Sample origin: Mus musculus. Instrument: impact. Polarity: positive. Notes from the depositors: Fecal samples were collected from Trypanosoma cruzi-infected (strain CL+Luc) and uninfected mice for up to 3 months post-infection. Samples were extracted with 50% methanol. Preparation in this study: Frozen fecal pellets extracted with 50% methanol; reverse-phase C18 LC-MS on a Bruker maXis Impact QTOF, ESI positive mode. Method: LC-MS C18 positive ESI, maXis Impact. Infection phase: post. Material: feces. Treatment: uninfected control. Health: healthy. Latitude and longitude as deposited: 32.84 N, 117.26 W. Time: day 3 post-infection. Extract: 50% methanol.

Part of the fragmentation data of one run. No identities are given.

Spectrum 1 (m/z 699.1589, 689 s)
data <- data.frame(mz = c(117.0954, 389.2521, 409.2698, 438.2896, 447.2933, 467.3108, 505.3345, 563.3768, 621.4171, 679.4600),
  intensity = c(79.0, 71.5, 77.1, 83.4, 100.0, 73.4, 83.5, 67.0, 73.8, 83.9))

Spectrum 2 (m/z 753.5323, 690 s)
data <- data.frame(mz = c(117.0948, 175.1360, 438.2906, 453.2949, 482.3158, 511.3374, 679.4626, 706.1524, 706.4849, 737.5032),
  intensity = c(52.7, 55.7, 55.3, 56.3, 66.3, 58.3, 54.9, 54.7, 100.0, 48.2))

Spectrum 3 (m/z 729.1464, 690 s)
data <- data.frame(mz = c(706.1516, 706.4871, 706.8200, 707.1537, 707.4872, 725.4944, 725.8315, 726.1648, 726.4958, 727.4814),
  intensity = c(98.2, 100.0, 64.2, 33.3, 13.6, 18.0, 21.7, 15.3, 5.6, 4.1))

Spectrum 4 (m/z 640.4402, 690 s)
data <- data.frame(mz = c(117.0962, 175.1375, 380.2473, 438.2800, 447.2838, 467.3038, 467.8110, 496.8289, 505.3388, 563.3649),
  intensity = c(69.6, 57.1, 57.9, 70.4, 60.8, 100.0, 57.1, 66.4, 62.3, 62.9))

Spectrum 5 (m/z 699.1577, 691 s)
data <- data.frame(mz = c(117.0951, 175.1365, 389.2522, 438.2896, 447.2934, 467.3105, 505.3352, 563.3769, 621.4180, 679.4603),
  intensity = c(68.7, 62.6, 65.8, 74.4, 100.0, 75.3, 87.1, 73.3, 77.4, 75.4))

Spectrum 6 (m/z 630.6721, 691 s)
data <- data.frame(mz = c(158.9677, 402.2607, 431.2841, 438.2873, 467.3120, 467.8100, 496.3316, 518.3433, 554.3721, 630.6729),
  intensity = c(4.6, 4.1, 4.4, 4.8, 6.0, 5.5, 4.4, 3.9, 4.5, 100.0))

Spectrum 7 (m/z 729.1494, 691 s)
data <- data.frame(mz = c(706.1501, 706.4854, 706.8198, 707.1552, 707.4904, 725.4965, 725.8336, 726.1660, 726.4993, 726.8316),
  intensity = c(93.8, 100.0, 63.4, 39.7, 15.1, 30.2, 40.7, 30.7, 16.4, 5.5))

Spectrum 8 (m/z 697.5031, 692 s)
data <- data.frame(mz = c(117.0948, 175.1360, 389.2516, 409.2709, 438.2918, 447.2933, 467.3103, 496.3307, 505.3346, 621.4183),
  intensity = c(72.8, 79.7, 75.6, 72.9, 87.2, 91.4, 100.0, 95.8, 81.7, 66.8))

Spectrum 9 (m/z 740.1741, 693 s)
data <- data.frame(mz = c(117.0952, 431.2805, 438.2908, 447.2921, 467.3110, 489.3257, 496.3314, 679.4571, 737.5043, 740.1737),
  intensity = c(6.7, 7.4, 8.4, 6.0, 5.7, 6.6, 6.3, 5.9, 7.8, 100.0))

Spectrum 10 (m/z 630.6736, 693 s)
data <- data.frame(mz = c(158.9688, 226.9527, 380.2439, 438.2888, 454.2808, 467.3086, 496.3370, 525.3515, 570.3677, 630.6715),
  intensity = c(5.3, 6.5, 6.1, 10.7, 5.0, 8.1, 5.1, 6.5, 6.4, 100.0))

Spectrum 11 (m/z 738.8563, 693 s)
data <- data.frame(mz = c(117.0955, 175.1358, 438.2888, 447.2948, 467.3095, 489.3234, 563.3757, 679.4575, 735.5007, 735.8365),
  intensity = c(99.9, 100.0, 83.1, 87.1, 80.5, 84.2, 77.1, 79.0, 76.8, 99.6))

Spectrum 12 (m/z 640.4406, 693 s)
data <- data.frame(mz = c(117.0955, 389.2460, 409.2684, 438.2873, 447.2876, 460.3058, 467.3109, 467.8094, 547.3615, 581.3478),
  intensity = c(62.8, 68.9, 48.5, 78.8, 71.9, 47.9, 100.0, 46.6, 44.9, 52.1))

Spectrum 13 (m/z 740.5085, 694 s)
data <- data.frame(mz = c(117.0949, 389.2523, 402.2607, 431.2829, 438.2886, 447.2928, 467.3106, 496.3324, 737.5005, 740.5087),
  intensity = c(4.6, 4.3, 4.6, 5.6, 4.7, 4.5, 4.5, 5.1, 5.8, 100.0))

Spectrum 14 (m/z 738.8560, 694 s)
data <- data.frame(mz = c(117.0954, 175.1365, 431.2818, 447.2956, 460.3026, 489.3190, 547.3641, 621.4189, 679.4620, 723.4866),
  intensity = c(87.8, 90.4, 91.0, 89.9, 95.6, 79.1, 77.5, 81.1, 100.0, 75.1))

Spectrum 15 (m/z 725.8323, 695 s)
data <- data.frame(mz = c(409.2669, 438.2913, 467.3099, 496.3340, 679.4594, 706.1495, 706.4845, 706.8227, 707.1573, 725.8333),
  intensity = c(9.4, 10.9, 8.8, 8.8, 8.0, 40.1, 41.8, 24.7, 12.5, 100.0))

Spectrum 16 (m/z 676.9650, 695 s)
data <- data.frame(mz = c(424.2736, 453.2960, 468.3055, 497.3276, 519.3352, 540.3544, 555.3633, 584.3837, 675.4470, 676.9634),
  intensity = c(59.2, 65.7, 64.8, 100.0, 69.5, 60.5, 65.7, 64.7, 94.5, 93.0))

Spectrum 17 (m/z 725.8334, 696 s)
data <- data.frame(mz = c(409.2688, 438.2890, 447.2930, 467.3107, 496.3329, 679.4584, 706.1512, 706.4868, 706.8223, 725.8339),
  intensity = c(8.4, 7.9, 9.0, 9.2, 11.7, 8.8, 22.5, 26.8, 15.7, 100.0))

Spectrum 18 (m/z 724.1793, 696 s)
data <- data.frame(mz = c(438.2904, 496.3326, 505.3353, 621.4197, 706.1511, 706.4832, 720.8273, 721.1628, 721.4958, 721.8256),
  intensity = c(33.3, 29.0, 30.8, 34.7, 58.5, 60.2, 75.0, 100.0, 71.5, 31.2))

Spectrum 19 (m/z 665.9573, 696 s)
data <- data.frame(mz = c(226.9538, 438.2872, 446.2845, 496.3285, 525.3524, 621.4175, 663.4397, 663.6915, 663.9415, 665.9538),
  intensity = c(74.4, 49.6, 48.3, 54.0, 59.6, 48.5, 100.0, 94.3, 87.9, 98.4))

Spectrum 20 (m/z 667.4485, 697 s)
data <- data.frame(mz = c(409.2676, 417.2663, 438.2912, 446.2871, 475.3060, 496.3301, 504.3243, 525.3510, 533.3475, 667.4471),
  intensity = c(7.0, 10.0, 8.0, 9.6, 8.9, 8.0, 7.0, 8.9, 7.7, 100.0))

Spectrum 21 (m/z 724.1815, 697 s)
data <- data.frame(mz = c(438.2899, 447.2950, 467.3109, 496.3331, 505.3347, 679.4589, 706.1512, 706.4880, 721.1597, 721.4945),
  intensity = c(74.3, 76.0, 78.5, 70.1, 72.5, 72.8, 67.2, 74.5, 100.0, 83.9))

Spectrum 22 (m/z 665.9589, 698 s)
data <- data.frame(mz = c(226.9539, 467.3105, 504.3305, 525.3566, 533.3485, 663.4422, 663.6987, 663.9523, 664.1895, 665.9628),
  intensity = c(92.4, 74.4, 63.1, 63.6, 70.3, 100.0, 80.8, 69.1, 54.4, 99.5))

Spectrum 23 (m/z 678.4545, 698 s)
data <- data.frame(mz = c(99.0845, 117.0952, 409.2658, 424.2744, 438.2933, 447.2918, 467.3142, 554.3710, 576.3868, 678.4544),
  intensity = c(6.4, 6.3, 6.7, 8.7, 6.3, 7.3, 8.4, 6.4, 6.7, 100.0))

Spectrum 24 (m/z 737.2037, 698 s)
data <- data.frame(mz = c(117.0957, 402.2611, 431.2827, 433.2811, 438.2894, 447.2941, 460.3042, 467.3107, 489.3221, 679.4647),
  intensity = c(75.8, 73.4, 100.0, 74.2, 80.4, 66.6, 87.5, 86.5, 99.5, 71.1))

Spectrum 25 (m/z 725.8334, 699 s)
data <- data.frame(mz = c(380.2480, 389.2525, 409.2692, 438.2903, 447.2946, 467.3111, 496.3309, 621.4175, 679.4619, 725.8338),
  intensity = c(5.3, 5.3, 6.8, 8.5, 7.1, 8.6, 6.4, 5.4, 6.0, 100.0))

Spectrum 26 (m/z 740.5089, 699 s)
data <- data.frame(mz = c(117.0952, 409.2697, 431.2816, 438.2893, 460.3031, 467.3094, 489.3248, 518.3442, 737.5014, 740.5089),
  intensity = c(4.1, 4.5, 4.7, 4.1, 4.3, 4.5, 4.6, 4.1, 4.2, 100.0))

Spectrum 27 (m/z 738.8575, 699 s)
data <- data.frame(mz = c(117.0957, 389.2536, 431.2801, 438.2906, 460.3036, 467.3101, 489.3244, 505.3348, 679.4617, 736.9941),
  intensity = c(89.1, 66.7, 80.4, 76.8, 85.2, 89.3, 100.0, 67.3, 66.9, 63.7))

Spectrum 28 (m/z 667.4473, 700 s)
data <- data.frame(mz = c(117.0954, 226.9552, 395.2531, 438.2916, 447.2947, 496.3318, 525.3554, 554.3728, 562.3676, 667.4490),
  intensity = c(9.4, 11.0, 6.0, 7.4, 6.7, 7.4, 7.8, 6.8, 7.5, 100.0))

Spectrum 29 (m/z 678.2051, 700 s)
data <- data.frame(mz = c(117.0950, 175.1357, 438.2918, 460.3059, 467.3086, 496.3340, 525.3542, 547.3707, 675.4531, 678.2047),
  intensity = c(5.8, 5.2, 7.4, 5.4, 4.9, 6.5, 5.2, 5.2, 5.6, 100.0))

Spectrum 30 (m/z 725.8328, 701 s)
data <- data.frame(mz = c(409.2699, 438.2897, 447.2947, 467.3111, 496.3322, 505.3346, 525.3515, 621.4188, 679.4607, 725.8336),
  intensity = c(7.1, 8.4, 6.4, 9.0, 7.0, 5.6, 5.5, 5.3, 6.3, 100.0))

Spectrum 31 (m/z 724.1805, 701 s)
data <- data.frame(mz = c(409.2680, 438.2894, 447.2932, 467.3113, 496.3325, 505.3351, 525.3531, 563.3769, 621.4193, 679.4606),
  intensity = c(77.1, 92.0, 94.4, 100.0, 83.3, 81.4, 72.4, 73.0, 80.9, 80.9))

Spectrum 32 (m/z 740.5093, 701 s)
data <- data.frame(mz = c(117.0959, 409.2698, 431.2818, 438.2907, 460.3037, 467.3104, 489.3232, 679.4583, 737.5019, 740.5092),
  intensity = c(3.6, 4.1, 4.5, 4.7, 5.1, 3.7, 5.4, 3.6, 4.7, 100.0))

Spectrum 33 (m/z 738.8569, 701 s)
data <- data.frame(mz = c(117.0953, 431.2814, 433.2785, 438.2893, 447.2924, 460.3023, 467.3092, 489.3223, 496.3297, 679.4600),
  intensity = c(86.1, 85.9, 84.2, 74.0, 78.1, 100.0, 84.4, 82.1, 73.2, 76.8))

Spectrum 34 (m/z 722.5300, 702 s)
data <- data.frame(mz = c(380.2476, 409.2696, 438.2897, 447.2940, 467.3109, 496.3316, 505.3347, 525.3528, 621.4175, 679.4616),
  intensity = c(65.3, 79.7, 100.0, 80.6, 96.5, 85.3, 74.3, 68.8, 69.3, 86.4))

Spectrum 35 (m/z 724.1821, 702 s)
data <- data.frame(mz = c(389.2526, 409.2702, 438.2902, 447.2946, 467.3105, 496.3316, 505.3356, 563.3787, 621.4195, 679.4606),
  intensity = c(75.4, 85.9, 100.0, 84.5, 87.0, 92.6, 81.5, 70.2, 74.7, 88.1))

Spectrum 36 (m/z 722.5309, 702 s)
data <- data.frame(mz = c(389.2531, 409.2700, 438.2897, 447.2940, 467.3117, 496.3307, 505.3360, 525.3524, 621.4177, 679.4600),
  intensity = c(62.9, 82.3, 100.0, 79.6, 97.5, 86.9, 65.9, 69.3, 66.4, 75.9))

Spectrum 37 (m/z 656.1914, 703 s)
data <- data.frame(mz = c(117.0947, 438.2936, 482.3125, 496.3344, 504.3244, 511.3387, 533.3455, 540.3567, 554.3723, 656.1912),
  intensity = c(5.1, 4.0, 3.4, 5.0, 3.8, 4.2, 3.5, 3.6, 3.7, 100.0))

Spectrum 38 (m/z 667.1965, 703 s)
data <- data.frame(mz = c(226.9539, 409.2694, 438.2934, 467.3112, 475.3067, 496.3299, 525.3517, 554.3737, 563.3735, 667.1968),
  intensity = c(5.2, 5.4, 7.7, 7.9, 5.3, 6.4, 7.5, 6.1, 5.4, 100.0))

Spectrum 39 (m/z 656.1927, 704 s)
data <- data.frame(mz = c(395.2536, 409.2655, 438.2913, 446.2878, 482.3206, 496.3276, 511.3348, 547.3677, 569.3787, 656.1909),
  intensity = c(6.4, 5.3, 5.2, 4.7, 4.7, 6.8, 5.0, 4.5, 5.3, 100.0))

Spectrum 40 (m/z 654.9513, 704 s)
data <- data.frame(mz = c(117.0969, 175.1366, 226.9542, 409.2645, 438.2849, 447.2884, 554.3666, 563.3705, 569.3777, 652.4345),
  intensity = c(89.6, 89.4, 86.0, 77.2, 76.2, 95.8, 100.0, 95.1, 74.9, 77.0))

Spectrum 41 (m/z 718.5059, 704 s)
data <- data.frame(mz = c(117.0956, 389.2532, 409.2686, 438.2909, 447.2935, 467.3121, 496.3315, 505.3359, 563.3774, 679.4616),
  intensity = c(90.3, 83.8, 87.9, 93.6, 100.0, 96.1, 88.7, 93.9, 75.0, 88.7))

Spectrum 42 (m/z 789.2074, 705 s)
data <- data.frame(mz = c(99.0848, 117.0949, 438.2907, 447.2932, 467.3094, 475.3071, 504.3294, 533.3504, 679.4632, 789.2086),
  intensity = c(4.5, 4.1, 3.9, 3.8, 3.8, 3.9, 4.2, 3.9, 4.1, 100.0))

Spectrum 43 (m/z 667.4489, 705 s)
data <- data.frame(mz = c(226.9545, 380.2458, 438.2886, 467.3134, 496.3318, 525.3513, 554.3739, 554.8722, 612.4111, 667.4477),
  intensity = c(13.5, 11.2, 11.4, 9.0, 11.3, 10.5, 9.2, 8.1, 8.9, 100.0))

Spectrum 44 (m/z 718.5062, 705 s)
data <- data.frame(mz = c(117.0953, 389.2535, 409.2694, 438.2912, 447.2942, 467.3104, 496.3313, 505.3354, 621.4195, 679.4617),
  intensity = c(94.1, 76.0, 91.0, 93.2, 100.0, 86.7, 79.8, 96.5, 86.3, 79.5))

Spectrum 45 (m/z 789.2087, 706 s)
data <- data.frame(mz = c(438.2907, 447.2929, 467.3098, 533.3496, 725.5004, 725.8370, 726.1693, 740.5081, 740.8444, 789.2093),
  intensity = c(3.7, 3.9, 4.3, 3.8, 3.6, 3.9, 3.6, 4.5, 3.8, 100.0))

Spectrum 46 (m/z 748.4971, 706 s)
data <- data.frame(mz = c(725.5004, 725.8329, 726.1698, 726.5019, 726.8394, 727.1731, 744.8442, 745.1783, 745.5061, 745.8413),
  intensity = c(88.1, 100.0, 68.7, 36.5, 17.1, 6.3, 11.4, 10.8, 7.4, 4.4))

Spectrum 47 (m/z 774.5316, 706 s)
data <- data.frame(mz = c(409.2690, 424.2760, 438.2909, 467.3112, 482.3167, 511.3361, 725.4990, 725.8351, 726.1708, 774.5325),
  intensity = c(4.9, 4.5, 5.4, 4.8, 5.5, 5.0, 11.5, 12.8, 9.5, 100.0))

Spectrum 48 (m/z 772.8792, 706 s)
data <- data.frame(mz = c(117.0953, 226.9542, 409.2691, 438.2919, 482.3164, 525.3530, 725.4993, 725.8337, 726.1693, 726.5027),
  intensity = c(36.8, 31.5, 30.7, 40.2, 39.9, 30.7, 90.2, 100.0, 69.2, 37.7))

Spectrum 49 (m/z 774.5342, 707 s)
data <- data.frame(mz = c(117.0952, 453.2964, 467.3090, 482.3156, 511.3380, 679.4593, 725.5004, 725.8325, 726.1706, 774.5337),
  intensity = c(4.1, 4.2, 4.6, 5.2, 4.5, 4.1, 9.5, 13.6, 6.4, 100.0))

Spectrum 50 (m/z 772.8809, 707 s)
data <- data.frame(mz = c(117.0954, 438.2915, 482.3177, 511.3391, 621.4175, 679.4604, 725.5006, 725.8337, 726.1674, 726.5015),
  intensity = c(40.7, 34.2, 42.8, 39.2, 32.5, 34.1, 77.9, 100.0, 53.5, 43.0))

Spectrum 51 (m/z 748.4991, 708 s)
data <- data.frame(mz = c(725.5010, 725.8350, 726.1680, 726.5014, 726.8382, 727.1690, 744.8390, 745.1821, 745.5154, 745.8489),
  intensity = c(87.0, 100.0, 64.3, 35.5, 18.8, 5.0, 13.1, 17.7, 9.2, 6.9))

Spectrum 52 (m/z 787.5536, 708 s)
data <- data.frame(mz = c(99.0851, 117.0954, 175.1361, 417.2641, 446.2852, 475.3103, 505.3358, 591.3917, 679.4611, 740.5070),
  intensity = c(65.4, 100.0, 44.6, 57.6, 64.5, 77.9, 51.1, 51.1, 67.2, 58.6))

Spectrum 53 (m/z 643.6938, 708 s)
data <- data.frame(mz = c(157.1261, 409.2695, 431.2788, 467.3131, 489.3313, 525.3533, 554.3657, 640.4162, 640.9122, 641.4185),
  intensity = c(42.4, 41.4, 43.9, 47.3, 54.1, 49.6, 52.0, 94.9, 100.0, 58.0))

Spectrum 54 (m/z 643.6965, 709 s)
data <- data.frame(mz = c(117.0954, 410.2642, 467.3084, 496.3342, 518.3489, 525.3561, 640.4131, 640.9096, 641.4197, 641.9239),
  intensity = c(42.7, 43.8, 61.2, 46.4, 63.1, 49.2, 100.0, 96.0, 83.2, 53.2))

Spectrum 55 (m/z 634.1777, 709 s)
data <- data.frame(mz = c(90.9821, 158.9670, 226.9539, 445.2858, 446.2833, 533.3471, 562.3750, 631.4040, 632.4117, 634.1794),
  intensity = c(4.9, 8.4, 28.7, 3.9, 4.4, 5.4, 5.1, 13.8, 6.1, 100.0))

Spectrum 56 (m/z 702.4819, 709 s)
data <- data.frame(mz = c(117.0955, 157.1084, 175.1353, 226.9554, 438.2882, 475.3096, 698.9592, 699.4646, 700.2184, 702.4807),
  intensity = c(62.2, 46.9, 46.5, 100.0, 41.3, 43.5, 38.9, 59.3, 54.5, 47.6))

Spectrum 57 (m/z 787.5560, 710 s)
data <- data.frame(mz = c(99.0857, 409.2671, 446.2889, 447.2925, 467.3098, 475.3105, 496.3325, 504.3310, 725.4951, 737.4960),
  intensity = c(76.3, 75.1, 100.0, 79.1, 86.9, 68.6, 71.8, 75.1, 75.3, 68.2))

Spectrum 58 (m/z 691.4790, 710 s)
data <- data.frame(mz = c(133.0907, 175.1362, 216.9247, 226.9544, 467.3131, 688.9573, 689.2126, 689.4587, 689.7119, 691.4730),
  intensity = c(30.6, 26.5, 35.7, 53.0, 23.3, 24.2, 74.8, 100.0, 46.4, 23.0))

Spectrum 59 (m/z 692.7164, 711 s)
data <- data.frame(mz = c(117.0960, 226.9543, 446.2891, 467.3105, 555.3616, 678.4545, 689.2047, 689.4648, 689.7119, 692.7167),
  intensity = c(9.2, 7.9, 6.4, 5.9, 7.8, 5.9, 7.8, 13.4, 7.5, 100.0))

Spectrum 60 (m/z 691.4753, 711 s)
data <- data.frame(mz = c(117.0948, 157.1271, 175.1381, 226.9531, 591.4001, 634.4263, 688.9650, 689.2119, 689.4467, 691.4788),
  intensity = c(53.8, 39.6, 63.7, 61.4, 41.9, 44.1, 85.1, 100.0, 98.0, 50.7))

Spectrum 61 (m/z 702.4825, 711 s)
data <- data.frame(mz = c(158.9675, 175.1362, 226.9563, 362.9292, 496.3402, 681.9559, 698.9539, 699.4651, 700.4611, 702.4794),
  intensity = c(51.4, 44.6, 100.0, 35.0, 43.9, 38.0, 51.7, 48.4, 45.6, 57.7))

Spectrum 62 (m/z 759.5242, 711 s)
data <- data.frame(mz = c(389.2539, 402.2616, 409.2712, 431.2838, 447.2957, 467.3123, 489.3231, 621.4185, 740.1768, 759.5234),
  intensity = c(5.2, 5.3, 5.4, 6.2, 5.7, 6.7, 5.6, 6.4, 5.7, 100.0))

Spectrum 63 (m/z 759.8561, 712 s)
data <- data.frame(mz = c(117.0956, 373.2376, 409.2698, 431.2833, 438.2900, 447.2942, 460.3025, 489.3226, 740.5152, 759.8580),
  intensity = c(4.6, 4.1, 4.9, 4.5, 4.6, 5.9, 5.3, 5.7, 4.5, 100.0))

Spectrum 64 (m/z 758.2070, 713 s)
data <- data.frame(mz = c(117.0946, 175.1370, 389.2527, 409.2689, 431.2789, 438.2894, 460.3057, 467.3079, 489.3225, 496.3326),
  intensity = c(95.7, 87.1, 80.6, 78.3, 87.0, 84.1, 79.8, 75.9, 100.0, 79.2))

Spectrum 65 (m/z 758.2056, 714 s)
data <- data.frame(mz = c(117.0944, 409.2702, 431.2830, 438.2908, 460.3028, 467.3088, 489.3217, 496.3292, 547.3652, 679.4617),
  intensity = c(77.0, 66.6, 60.6, 69.4, 91.3, 70.8, 100.0, 78.1, 67.1, 60.3))

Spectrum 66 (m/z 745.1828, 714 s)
data <- data.frame(mz = c(409.2709, 438.2924, 447.2932, 467.3123, 725.5004, 725.8347, 726.1692, 726.5050, 737.5038, 745.1821),
  intensity = c(9.8, 10.0, 8.7, 10.1, 32.3, 38.4, 20.1, 11.7, 7.1, 100.0))

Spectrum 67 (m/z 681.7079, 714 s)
data <- data.frame(mz = c(446.2863, 497.3264, 533.3533, 533.8507, 548.3607, 591.3875, 606.3987, 678.4515, 678.7098, 681.7077),
  intensity = c(4.6, 4.4, 6.3, 4.4, 5.3, 6.3, 5.0, 9.9, 4.4, 100.0))

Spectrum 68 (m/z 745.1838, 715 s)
data <- data.frame(mz = c(409.2686, 438.2921, 447.2956, 467.3112, 496.3332, 725.4986, 725.8392, 726.1686, 737.5021, 745.1830),
  intensity = c(7.2, 9.8, 8.1, 10.3, 10.0, 20.1, 16.4, 10.8, 7.9, 100.0))

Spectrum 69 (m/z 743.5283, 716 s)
data <- data.frame(mz = c(409.2701, 438.2888, 467.3119, 496.3326, 725.4999, 725.8332, 737.5039, 740.1758, 740.5051, 740.8467),
  intensity = c(43.6, 47.3, 42.1, 39.8, 72.8, 75.9, 37.1, 64.8, 100.0, 54.4))

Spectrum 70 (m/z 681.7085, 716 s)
data <- data.frame(mz = c(117.0956, 133.0904, 417.2642, 439.2802, 446.2921, 569.3794, 577.3719, 678.4586, 679.4553, 681.7098),
  intensity = c(4.1, 4.9, 5.1, 4.5, 5.5, 4.8, 4.5, 6.3, 5.5, 100.0))

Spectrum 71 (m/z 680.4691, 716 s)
data <- data.frame(mz = c(117.0963, 133.0894, 526.3419, 533.3530, 677.2239, 677.4091, 677.7167, 677.9484, 678.2021, 678.4457),
  intensity = c(29.2, 30.0, 27.1, 27.3, 29.6, 100.0, 27.1, 34.7, 70.4, 57.9))

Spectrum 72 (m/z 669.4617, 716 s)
data <- data.frame(mz = c(158.9665, 226.9583, 665.9544, 666.2087, 666.4583, 666.7087, 666.9559, 667.2009, 667.4503, 667.7015),
  intensity = c(18.8, 29.5, 51.1, 82.5, 100.0, 70.5, 61.1, 85.1, 62.1, 25.9))

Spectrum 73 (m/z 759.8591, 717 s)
data <- data.frame(mz = c(402.2599, 409.2697, 431.2840, 438.2907, 460.3044, 467.3122, 489.3234, 496.3317, 737.5040, 759.8576),
  intensity = c(4.1, 3.6, 5.2, 5.0, 6.1, 5.5, 4.7, 4.3, 4.1, 100.0))

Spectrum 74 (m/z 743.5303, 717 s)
data <- data.frame(mz = c(409.2697, 438.2905, 467.3110, 496.3317, 505.3377, 525.3541, 679.4617, 725.4998, 737.5043, 740.5051),
  intensity = c(80.9, 68.8, 70.7, 73.4, 58.9, 59.9, 58.6, 60.3, 74.8, 100.0))

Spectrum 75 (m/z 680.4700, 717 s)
data <- data.frame(mz = c(133.0904, 175.1360, 447.2890, 511.3362, 642.4209, 676.9591, 677.4092, 677.9617, 678.2098, 678.4154),
  intensity = c(26.4, 28.8, 26.4, 39.4, 31.2, 28.2, 100.0, 26.6, 33.6, 46.1))

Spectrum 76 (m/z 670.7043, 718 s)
data <- data.frame(mz = c(424.2733, 432.2754, 439.2794, 446.2923, 475.3100, 656.4425, 667.1993, 667.4484, 667.6981, 670.7020),
  intensity = c(5.3, 5.1, 5.4, 5.4, 5.1, 5.7, 10.2, 12.2, 12.4, 100.0))

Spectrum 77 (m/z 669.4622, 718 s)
data <- data.frame(mz = c(226.9531, 511.3384, 665.9587, 666.2085, 666.4565, 666.7105, 666.9512, 667.2031, 667.4525, 667.6999),
  intensity = c(38.5, 19.5, 55.0, 72.7, 100.0, 66.2, 62.6, 65.0, 63.6, 27.2))

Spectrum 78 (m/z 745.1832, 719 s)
data <- data.frame(mz = c(409.2694, 438.2894, 447.2944, 467.3118, 496.3321, 525.3547, 621.4200, 679.4623, 737.5033, 745.1825),
  intensity = c(6.4, 8.4, 6.3, 8.1, 7.6, 6.1, 5.4, 5.9, 6.9, 100.0))

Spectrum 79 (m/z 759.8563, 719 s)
data <- data.frame(mz = c(117.0953, 409.2682, 431.2823, 438.2908, 460.3045, 467.3127, 489.3235, 496.3330, 518.3452, 759.8585),
  intensity = c(3.6, 3.6, 4.2, 4.4, 4.0, 4.3, 4.6, 4.5, 4.2, 100.0))

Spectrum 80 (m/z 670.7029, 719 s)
data <- data.frame(mz = c(453.2960, 460.3037, 475.3085, 533.3469, 555.3629, 562.3698, 584.3814, 667.2006, 667.4380, 670.7023),
  intensity = c(5.0, 5.6, 5.1, 5.0, 5.2, 4.8, 4.8, 7.0, 7.8, 100.0))

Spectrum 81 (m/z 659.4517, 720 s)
data <- data.frame(mz = c(226.9579, 419.2664, 453.2922, 460.3011, 655.9354, 656.1908, 656.4414, 656.6945, 656.9352, 659.4476),
  intensity = c(7.6, 5.8, 6.9, 6.0, 20.0, 32.4, 42.1, 17.4, 13.4, 100.0))

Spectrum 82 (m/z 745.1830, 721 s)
data <- data.frame(mz = c(409.2694, 438.2903, 447.2945, 467.3117, 467.8123, 496.3329, 525.3537, 679.4633, 737.5023, 745.1827),
  intensity = c(7.6, 8.7, 6.9, 8.6, 5.5, 7.7, 6.3, 6.2, 7.2, 100.0))

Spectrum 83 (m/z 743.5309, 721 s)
data <- data.frame(mz = c(409.2688, 438.2904, 447.2945, 467.3125, 496.3315, 505.3363, 525.3530, 621.4189, 679.4584, 737.5037),
  intensity = c(73.7, 100.0, 74.9, 86.6, 76.7, 66.4, 70.0, 63.6, 68.7, 76.5))

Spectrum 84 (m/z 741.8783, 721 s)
data <- data.frame(mz = c(380.2481, 409.2702, 438.2909, 447.2958, 467.3113, 496.3325, 505.3357, 525.3539, 679.4603, 737.5038),
  intensity = c(62.0, 77.4, 100.0, 82.4, 99.5, 91.6, 73.2, 71.0, 67.5, 81.2))

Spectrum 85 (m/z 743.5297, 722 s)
data <- data.frame(mz = c(409.2682, 438.2894, 447.2948, 467.3106, 496.3318, 505.3354, 563.3755, 621.4184, 679.4603, 737.5011),
  intensity = c(96.0, 98.9, 97.7, 100.0, 86.7, 75.3, 66.0, 70.7, 86.2, 92.7))

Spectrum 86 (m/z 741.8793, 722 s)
data <- data.frame(mz = c(409.2691, 438.2897, 447.2938, 467.3091, 496.3311, 525.3517, 563.3764, 621.4186, 679.4590, 737.5020),
  intensity = c(76.7, 95.8, 62.7, 100.0, 90.4, 62.2, 60.5, 60.0, 69.2, 79.8))

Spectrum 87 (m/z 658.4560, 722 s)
data <- data.frame(mz = c(117.0942, 439.2798, 446.2882, 447.2891, 497.3266, 655.4335, 655.9362, 656.1882, 656.4407, 656.6946),
  intensity = c(30.1, 30.8, 30.8, 24.1, 24.7, 27.9, 85.4, 100.0, 89.1, 55.3))

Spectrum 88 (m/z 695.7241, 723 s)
data <- data.frame(mz = c(681.4485, 681.7064, 681.9551, 692.4651, 692.7149, 692.9642, 693.2143, 693.4659, 693.7222, 695.7213),
  intensity = c(12.5, 13.4, 9.8, 56.7, 100.0, 75.2, 37.8, 22.7, 9.6, 40.5))

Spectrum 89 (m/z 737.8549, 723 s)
data <- data.frame(mz = c(117.0956, 409.2703, 438.2910, 447.2945, 467.3103, 496.3301, 505.3359, 563.3776, 621.4177, 679.4612),
  intensity = c(90.2, 75.4, 100.0, 77.6, 78.5, 66.9, 80.2, 69.5, 68.8, 59.6))

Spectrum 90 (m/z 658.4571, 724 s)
data <- data.frame(mz = c(117.0950, 453.2978, 511.3383, 525.3539, 621.4249, 655.9420, 656.1893, 656.4398, 656.6906, 656.9452),
  intensity = c(58.1, 58.1, 63.4, 55.1, 56.5, 82.7, 100.0, 87.5, 52.1, 58.2))

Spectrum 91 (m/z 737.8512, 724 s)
data <- data.frame(mz = c(117.0952, 409.2687, 438.2903, 447.2925, 467.3094, 496.3299, 505.3355, 563.3766, 621.4191, 679.4604),
  intensity = c(99.2, 79.7, 88.9, 79.2, 100.0, 86.3, 95.0, 78.1, 71.2, 76.6))

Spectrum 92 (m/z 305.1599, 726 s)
data <- data.frame(mz = c(91.0586, 303.1416, 305.1592),
  intensity = c(6.9, 17.5, 100.0))

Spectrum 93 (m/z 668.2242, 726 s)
data <- data.frame(mz = c(226.9554, 438.2889, 447.2887, 467.3117, 496.3309, 563.3651, 665.9552, 666.2087, 666.4562, 666.7092),
  intensity = c(43.1, 33.3, 25.6, 26.1, 28.5, 25.3, 50.1, 100.0, 85.1, 35.7))

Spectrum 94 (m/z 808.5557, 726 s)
data <- data.frame(mz = c(117.0953, 175.1356, 438.2900, 446.2864, 447.2928, 475.3040, 504.3312, 533.3502, 759.8585, 808.5549),
  intensity = c(4.8, 5.4, 4.1, 5.9, 4.3, 4.4, 4.7, 4.1, 5.3, 100.0))

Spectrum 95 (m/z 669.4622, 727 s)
data <- data.frame(mz = c(117.0952, 226.9545, 438.2933, 621.4120, 665.9545, 666.2091, 666.4600, 666.7115, 666.9575, 667.2037),
  intensity = c(31.8, 38.9, 32.7, 30.2, 27.9, 87.2, 100.0, 47.0, 30.6, 27.2))

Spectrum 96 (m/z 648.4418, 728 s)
data <- data.frame(mz = c(226.9538, 431.2781, 467.3087, 504.3286, 540.3575, 583.3920, 645.1841, 645.4361, 646.9304, 648.4411),
  intensity = c(6.2, 6.1, 9.5, 8.7, 7.1, 6.2, 15.4, 13.0, 9.4, 100.0))

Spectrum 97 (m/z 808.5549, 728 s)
data <- data.frame(mz = c(99.0852, 117.0953, 157.1261, 175.1374, 447.2924, 475.3070, 496.3369, 533.3502, 795.5490, 808.5556),
  intensity = c(4.7, 6.0, 5.0, 6.8, 4.8, 5.5, 4.8, 4.5, 5.5, 100.0))

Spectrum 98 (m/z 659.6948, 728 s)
data <- data.frame(mz = c(99.0852, 175.1352, 438.2928, 446.2897, 468.3002, 489.3215, 518.3442, 547.3597, 554.3707, 659.6953),
  intensity = c(4.6, 3.6, 5.5, 3.7, 3.6, 4.2, 3.8, 3.7, 4.7, 100.0))

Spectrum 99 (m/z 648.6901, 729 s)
data <- data.frame(mz = c(117.0957, 402.2646, 438.2920, 490.3161, 540.3600, 562.3727, 645.1868, 646.4262, 646.9280, 648.6886),
  intensity = c(6.7, 7.1, 7.5, 5.3, 9.4, 5.9, 8.1, 7.9, 6.0, 100.0))

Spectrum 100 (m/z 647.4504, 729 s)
data <- data.frame(mz = c(115.0790, 409.2769, 453.2954, 489.3246, 525.3508, 547.3664, 554.3686, 645.1884, 645.4293, 645.6846),
  intensity = c(41.1, 40.2, 39.7, 35.8, 53.4, 36.7, 34.7, 100.0, 51.2, 43.2))
